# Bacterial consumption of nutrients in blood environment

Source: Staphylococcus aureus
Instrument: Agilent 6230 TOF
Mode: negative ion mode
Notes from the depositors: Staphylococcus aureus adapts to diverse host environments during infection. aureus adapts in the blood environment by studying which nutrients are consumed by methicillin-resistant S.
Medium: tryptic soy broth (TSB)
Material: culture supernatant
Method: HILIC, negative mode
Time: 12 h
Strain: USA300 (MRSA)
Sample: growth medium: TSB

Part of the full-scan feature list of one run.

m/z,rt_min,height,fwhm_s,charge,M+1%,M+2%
237.952,20.81,1.2e4,242,-,-,-
174.980,20.82,5.2e3,28,-,-,-
365.032,20.84,5.6e3,437,-,-,-
1021.625,20.87,7.9e3,7,-,-,-
1035.801,20.87,5.9e3,8,-,-,-
489.020,20.89,6.1e3,33,-,-,-
289.947,20.91,5.9e3,50,-,-,-
222.878,20.91,5.5e3,4,-,-,-
111.870,20.92,8.8e3,7,-,-,-
154.888,21.01,7.1e3,21,-,-,-
1022.795,21.01,5.7e3,9,-,-,-
240.955,21.01,5.5e3,6,-,-,-
222.872,21.02,5.8e3,6,-,-,-
90.137,21.14,1.1e4,23,-,-,-
222.875,21.14,5.8e3,43,-,-,-
296.903,21.19,7.7e3,25,-,-,-
154.886,21.22,8.3e3,11,-,-,-
489.023,21.26,5.7e3,7,-,-,-
90.141,21.29,1.1e4,12,-,-,-
346.902,21.29,5.9e3,9,-,-,-
265.857,21.51,5.2e3,37,-,-,-
1022.792,21.52,5.7e3,22,-,-,-
1021.625,21.56,8.2e3,9,-,-,-
154.887,21.74,7.4e3,16,-,-,-
172.860,21.76,8.2e3,20,-,-,-
222.872,21.86,6.4e3,9,-,-,-
314.926,21.86,5.8e3,91,-,-,-
346.900,21.87,5.7e3,35,-,-,-
357.005,21.89,7.2e3,110,-,-,-
280.830,21.89,6.3e3,117,-,-,-
212.842,21.92,5.8e3,62,-,-,-
1022.793,21.96,5.5e3,19,-,-,-
154.885,21.99,8.7e3,17,-,-,-
90.141,22.07,1.1e4,14,-,-,-
222.874,22.07,5.3e3,11,-,-,-
1021.616,22.09,7.8e3,7,-,-,-
489.018,22.14,5.7e3,38,-,-,-
172.860,22.16,7.9e3,17,-,-,-
296.904,22.21,7.6e3,34,-,-,-
90.140,22.27,1.1e4,7,-,-,-
346.902,22.27,5.2e3,10,-,-,-
211.931,22.29,7.4e3,360,-,-,-
111.873,22.31,8.1e3,15,-,-,-
1022.794,22.36,6.0e3,11,-,-,-
222.873,22.42,5.7e3,19,-,-,-
212.930,22.47,6.2e3,23,-,-,-
172.860,22.57,8.1e3,14,-,-,-
296.908,22.64,7.3e3,23,-,-,-
489.018,22.69,6.0e3,23,-,-,-
280.830,22.72,6.3e3,93,-,-,-
346.899,22.76,5.4e3,24,-,-,-
289.947,22.92,6.5e3,145,-,-,-
222.874,22.92,5.3e3,23,-,-,-
90.137,22.96,9.9e3,10,-,-,-
170.865,22.97,1.1e4,26,-,-,-
296.908,22.99,7.2e3,9,-,-,-
212.928,23.02,5.7e3,18,-,-,-
253.829,23.09,5.9e3,249,-,-,-
172.860,23.12,8.7e3,10,-,-,-
265.856,23.24,5.5e3,94,-,-,-
236.958,23.34,1.3e4,14,-,-,-
253.828,23.37,6.1e3,32,-,-,-
170.865,23.41,1.1e4,22,-,-,-
212.931,23.41,6.2e3,23,-,-,-
346.903,23.41,5.9e3,32,-,-,-
489.015,23.46,5.2e3,25,-,-,-
246.926,23.47,5.5e3,58,-,-,-
212.842,23.56,6.1e3,42,-,-,-
90.139,23.59,1.0e4,11,-,-,-
489.022,23.61,6.3e3,69,-,-,-
1021.649,23.64,7.9e3,16,-,-,-
